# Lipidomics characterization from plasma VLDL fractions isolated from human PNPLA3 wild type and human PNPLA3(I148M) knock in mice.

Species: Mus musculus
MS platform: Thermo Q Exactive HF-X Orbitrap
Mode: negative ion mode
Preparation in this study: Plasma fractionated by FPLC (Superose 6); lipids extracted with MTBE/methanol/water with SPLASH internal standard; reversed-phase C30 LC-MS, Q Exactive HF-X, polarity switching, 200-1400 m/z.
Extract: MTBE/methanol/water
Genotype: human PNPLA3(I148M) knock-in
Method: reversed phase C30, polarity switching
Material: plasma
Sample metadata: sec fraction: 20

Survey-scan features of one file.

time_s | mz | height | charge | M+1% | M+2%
1317 | 606.8491 | 9.5e4 | - | - | -
1317 | 249.1192 | 8.9e4 | - | - | -
1317 | 342.0533 | 8.6e4 | - | - | -
1317 | 1029.8735 | 7.6e4 | - | - | -
1317 | 854.9618 | 6.4e4 | - | - | -
1319 | 835.8120 | 1.1e5 | - | - | -
1319 | 367.9071 | 1.0e5 | - | - | -
1319 | 396.8914 | 6.5e4 | - | - | -
1319 | 315.1429 | 6.1e4 | - | - | -
1320 | 863.8437 | 7.0e4 | - | - | -
1321 | 247.0940 | 1.0e5 | - | - | -
1321 | 570.5176 | 9.8e4 | - | - | -
1321 | 752.7214 | 9.4e4 | - | - | -
1321 | 212.9105 | 7.7e4 | - | - | -
1321 | 430.9744 | 5.8e4 | - | - | -
1322 | 229.9374 | 6.6e4 | - | - | -
1322 | 534.8669 | 5.6e4 | - | - | -
1323 | 798.6067 | 1.1e5 | - | - | -
1323 | 468.4508 | 9.4e4 | - | - | -
1323 | 707.6933 | 8.9e4 | - | - | -
1324 | 508.8936 | 7.3e4 | - | - | -
1325 | 224.9365 | 1.4e5 | - | - | -
1325 | 572.8877 | 1.1e5 | - | - | -
1325 | 300.9762 | 1.0e5 | - | - | -
1325 | 362.8761 | 8.9e4 | - | - | -
1325 | 342.0535 | 7.9e4 | - | - | -
1325 | 713.6213 | 7.5e4 | - | - | -
1325 | 232.9318 | 1.5e5 | - | - | -
1325 | 262.1237 | 7.7e4 | - | - | -
1325 | 542.8560 | 6.6e4 | - | - | -
1326 | 807.7814 | 1.0e5 | - | - | -
1326 | 588.8355 | 9.1e4 | - | - | -
1326 | 344.0908 | 9.0e4 | - | - | -
1326 | 301.5252 | 7.0e4 | - | - | -
1326 | 567.5369 | 6.4e4 | - | - | -
1327 | 570.5171 | 9.1e4 | - | - | -
1327 | 681.6409 | 6.6e4 | - | - | -
1328 | 586.9038 | 1.0e5 | - | - | -
1328 | 737.5815 | 9.3e4 | - | - | -
1328 | 372.1269 | 9.0e4 | - | - | -
1328 | 529.4720 | 8.6e4 | - | - | -
1328 | 595.5686 | 8.5e4 | - | - | -
1328 | 317.0822 | 6.1e4 | - | - | -
1329 | 384.9483 | 1.4e5 | - | - | -
1330 | 230.0414 | 9.3e4 | - | - | -
1330 | 400.1089 | 9.1e4 | - | - | -
1330 | 262.9895 | 8.8e4 | - | - | -
1330 | 200.9189 | 8.4e4 | - | - | -
1330 | 508.8695 | 6.7e4 | - | - | -
1331 | 314.1090 | 1.2e5 | - | - | -
1331 | 329.1585 | 1.1e5 | - | - | -
1331 | 584.9064 | 8.6e4 | - | - | -
1331 | 333.9381 | 6.8e4 | - | - | -
1332 | 814.6019 | 1.7e5 | - | - | -
1332 | 620.8647 | 1.1e5 | - | - | -
1332 | 456.8973 | 1.1e5 | - | - | -
1332 | 358.0865 | 1.0e5 | - | - | -
1332 | 202.9179 | 9.0e4 | - | - | -
1332 | 235.9192 | 7.1e4 | - | - | -
1332 | 504.8765 | 6.1e4 | - | - | -
1333 | 221.1542 | 7.4e4 | - | - | -
1333 | 257.1255 | 6.9e4 | - | - | -
1333 | 836.8142 | 6.1e4 | - | - | -
1333 | 212.9108 | 1.3e5 | - | - | -
1333 | 752.7210 | 9.9e4 | - | - | -
1333 | 864.8456 | 7.9e4 | - | - | -
1333 | 710.6499 | 6.1e4 | - | - | -
1334 | 262.0751 | 1.9e5 | - | - | -
1334 | 317.9655 | 1.2e5 | - | - | -
1334 | 598.5486 | 9.6e4 | - | - | -
1334 | 429.1355 | 8.1e4 | - | - | -
1335 | 498.7844 | 1.6e5 | - | - | -
1335 | 269.1400 | 1.1e5 | - | - | -
1335 | 365.1349 | 9.6e4 | - | - | -
1335 | 262.9765 | 6.6e4 | - | - | -
1336 | 440.4197 | 1.0e5 | - | - | -
1336 | 486.4240 | 9.8e4 | - | - | -
1336 | 231.0485 | 9.6e4 | - | - | -
1337 | 702.5886 | 8.3e4 | - | - | -
1338 | 262.9895 | 9.5e4 | - | - | -
1339 | 724.6904 | 1.4e5 | - | - | -
1339 | 426.9512 | 1.1e5 | - | - | -
1339 | 467.9480 | 8.7e4 | 2 | 93 | -
1339 | 250.1597 | 8.6e4 | - | - | -
1339 | 315.1035 | 8.6e4 | - | - | -
1339 | 227.1150 | 8.2e4 | - | - | -
1339 | 557.5033 | 8.0e4 | - | - | -
1339 | 239.1294 | 7.2e4 | - | - | -
1340 | 677.6826 | 1.3e5 | - | - | -
1340 | 854.9616 | 1.1e5 | - | - | -
1340 | 522.9116 | 9.7e4 | - | - | -
1340 | 456.8976 | 9.4e4 | - | - | -
1340 | 333.9385 | 8.0e4 | - | - | -
1341 | 807.7811 | 1.2e5 | - | - | -
1341 | 508.8940 | 9.2e4 | - | - | -
1341 | 301.0766 | 9.1e4 | - | - | -
1341 | 294.9528 | 8.4e4 | - | - | -
1342 | 594.9637 | 1.2e5 | - | - | -
1342 | 482.4668 | 1.1e5 | - | - | -
1342 | 249.1497 | 1.0e5 | - | - | -
